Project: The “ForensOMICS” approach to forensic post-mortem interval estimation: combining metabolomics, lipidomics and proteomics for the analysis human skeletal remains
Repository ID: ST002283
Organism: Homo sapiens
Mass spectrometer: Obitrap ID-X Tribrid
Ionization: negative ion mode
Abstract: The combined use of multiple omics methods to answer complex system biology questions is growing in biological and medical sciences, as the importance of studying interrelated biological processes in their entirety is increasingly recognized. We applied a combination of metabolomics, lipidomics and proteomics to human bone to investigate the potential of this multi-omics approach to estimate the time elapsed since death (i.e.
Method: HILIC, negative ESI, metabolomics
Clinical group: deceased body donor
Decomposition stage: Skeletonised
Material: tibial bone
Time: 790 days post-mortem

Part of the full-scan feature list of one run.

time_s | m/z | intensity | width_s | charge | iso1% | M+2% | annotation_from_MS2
149 | 607.456 | 1.3e5 | 6 | 1 | 48 | - |
151 | 660.439 | 1.6e5 | 7 | 1 | 27 | - |
151 | 649.406 | 1.6e5 | 7 | - | - | - |
152 | 493.067 | 1.5e5 | 9 | 1 | 41 | - |
152 | 659.435 | 4.2e5 | 7 | - | - | - |
155 | 416.372 | 2.6e6 | 5 | 1 | 25 | 4 |
156 | 463.341 | 5.9e5 | 6 | 1 | 31 | 6 | C28H47O5-
157 | 581.138 | 3.6e5 | 5 | 1 | 55 | 39 |
157 | 372.274 | 1.7e5 | 5 | 1 | 24 | - |
161 | 645.414 | 2.3e5 | 5 | 1 | 41 | - |
163 | 495.313 | 2.1e5 | 9 | 1 | 35 | - |
163 | 591.461 | 1.2e5 | 7 | 1 | 38 | - |
165 | 505.391 | 2.1e5 | 8 | 1 | 33 | - |
168 | 449.310 | 2.0e6 | 16 | - | - | - |
168 | 492.360 | 1.6e6 | 14 | - | - | - |
168 | 475.341 | 7.8e5 | 5 | 1 | 33 | 7 | C29H47O5-
168 | 379.267 | 7.5e5 | 10 | 1 | 25 | - |
168 | 658.397 | 6.5e5 | 13 | - | - | - |
168 | 465.302 | 5.8e5 | 5 | 1 | 37 | - |
168 | 394.261 | 4.8e5 | 13 | - | - | - |
168 | 544.311 | 3.9e5 | 9 | 1 | 36 | 10 |
168 | 587.505 | 2.5e5 | 5 | 1 | 41 | 16 |
168 | 511.471 | 1.8e5 | 4 | 1 | 30 | - | C32H63O4-
168 | 494.358 | 1.6e5 | 11 | - | - | - |
168 | 730.436 | 1.5e5 | 15 | - | - | - |
168 | 663.536 | 1.2e5 | 2 | 1 | 48 | 14 |
169 | 371.315 | 2.2e5 | 6 | - | - | - |
169 | 588.895 | 1.3e5 | 10 | - | - | - |
170 | 355.157 | 1.7e6 | 6 | 1 | 25 | 3 |
170 | 419.318 | 3.8e5 | 15 | - | - | - |
170 | 481.329 | 3.0e5 | 11 | - | - | - |
170 | 403.287 | 2.2e5 | 10 | 1 | 27 | - |
170 | 482.358 | 1.5e5 | 5 | 1 | 35 | - |
170 | 564.264 | 1.4e5 | 5 | - | - | - |
170 | 458.878 | 1.3e5 | 13 | - | - | - |
170 | 395.264 | 1.2e5 | 13 | - | - | - |
171 | 377.271 | 9.3e6 | 11 | 1 | 24 | 1 |
171 | 491.357 | 4.2e6 | 15 | - | - | - |
171 | 367.242 | 1.1e6 | 9 | 1 | 23 | 38 |
171 | 450.313 | 6.0e5 | 16 | - | - | - |
171 | 616.350 | 4.2e5 | 14 | 1 | 41 | - |
171 | 493.358 | 3.2e5 | 14 | - | - | - |
171 | 659.399 | 3.1e5 | 12 | 1 | 43 | - |
171 | 452.921 | 3.0e5 | 15 | 1 | 9 | - |
171 | 384.933 | 2.8e5 | 19 | - | - | - |
171 | 509.328 | 2.5e5 | 5 | 1 | 36 | 12 |
171 | 520.908 | 2.4e5 | 16 | 1 | 13 | - |
171 | 405.266 | 2.2e5 | 9 | 1 | 30 | - |
171 | 569.334 | 2.2e5 | 11 | - | - | - |
171 | 691.534 | 2.1e5 | 9 | 1 | 47 | 20 |
171 | 446.904 | 1.9e5 | 9 | - | - | - |
171 | 439.282 | 1.8e5 | 8 | - | - | - |
171 | 420.321 | 1.8e5 | 10 | 1 | 23 | - |
171 | 390.890 | 1.7e5 | 13 | - | - | - |
171 | 451.308 | 1.6e5 | 12 | - | - | - |
171 | 405.302 | 1.6e5 | 11 | - | - | - |
171 | 511.174 | 1.3e5 | 15 | - | - | - |
171 | 483.326 | 1.2e5 | 10 | - | - | - |
172 | 580.528 | 3.8e5 | 5 | 1 | 43 | 10 |
172 | 453.393 | 3.0e5 | 7 | 1 | 34 | - |
173 | 578.513 | 2.3e5 | 6 | 1 | 41 | - |
175 | 613.521 | 4.4e5 | 7 | 1 | 46 | - |
175 | 563.502 | 2.3e5 | 5 | 1 | 41 | - |
175 | 727.607 | 1.4e5 | 6 | 1 | 59 | - |
175 | 381.172 | 1.4e6 | 6 | 1 | 26 | 3 |
176 | 360.266 | 2.3e5 | 5 | - | - | - |
176 | 593.476 | 1.8e5 | 7 | 1 | 50 | - | C36H65O6-
176 | 487.341 | 1.3e5 | 5 | 1 | 40 | 18 | C30H47O5-
177 | 370.295 | 3.0e5 | 5 | 1 | 24 | - |
177 | 368.081 | 2.5e5 | 71 | 1 | 22 | - |
178 | 369.157 | 1.2e5 | 42 | - | - | - |
180 | 655.157 | 1.1e6 | 5 | 1 | 62 | 46 |
184 | 419.351 | 1.8e5 | 7 | 1 | 30 | - |
191 | 355.320 | 5.2e5 | 17 | 1 | 26 | 4 | C22H43O3-
193 | 381.335 | 2.3e5 | 18 | - | - | - |
203 | 658.397 | 3.6e5 | 9 | 1 | 46 | 20 |
203 | 731.620 | 1.2e5 | 7 | 1 | 59 | 25 |
203 | 399.346 | 2.2e6 | 10 | 1 | 27 | 4 | C24H47O4-
203 | 383.188 | 1.3e6 | 5 | 1 | 30 | 3 |
203 | 367.242 | 5.8e5 | 7 | 1 | 23 | 43 |
203 | 379.267 | 3.5e5 | 8 | 1 | 23 | 4 |
203 | 481.329 | 2.4e5 | 6 | 1 | 28 | 30 |
203 | 615.536 | 1.7e5 | 7 | 1 | 46 | 24 |
203 | 544.311 | 1.6e5 | 8 | 1 | 37 | 13 |
204 | 551.466 | 1.8e5 | 7 | 1 | 43 | 8 | C34H63O5-
205 | 723.466 | 9.5e5 | 6 | 1 | 44 | 15 |
205 | 517.388 | 4.9e5 | 6 | 1 | 32 | 9 |
205 | 481.424 | 2.9e5 | 8 | 1 | 33 | 6 | C30H57O4-
206 | 362.281 | 1.4e5 | 5 | 1 | 23 | 36 |
207 | 372.310 | 2.1e5 | 5 | 1 | 27 | - |
210 | 729.175 | 7.8e5 | 6 | 1 | 63 | 54 |
211 | 746.165 | 1.6e5 | 6 | 1 | 66 | 50 |
211 | 719.147 | 1.4e5 | 5 | 1 | 59 | 70 |
212 | 590.444 | 2.7e5 | 7 | 1 | 40 | 8 |
213 | 369.336 | 3.7e5 | 17 | - | - | - | C23H45O3-
215 | 427.232 | 2.6e6 | 6 | 1 | 29 | 7 |
215 | 417.203 | 6.2e5 | 6 | 1 | 26 | 37 |
215 | 381.227 | 1.5e5 | 6 | 1 | 29 | - |
217 | 577.481 | 3.2e5 | 9 | 1 | 42 | 11 | C36H65O5-
218 | 913.580 | 2.2e5 | 6 | 1 | 56 | - |
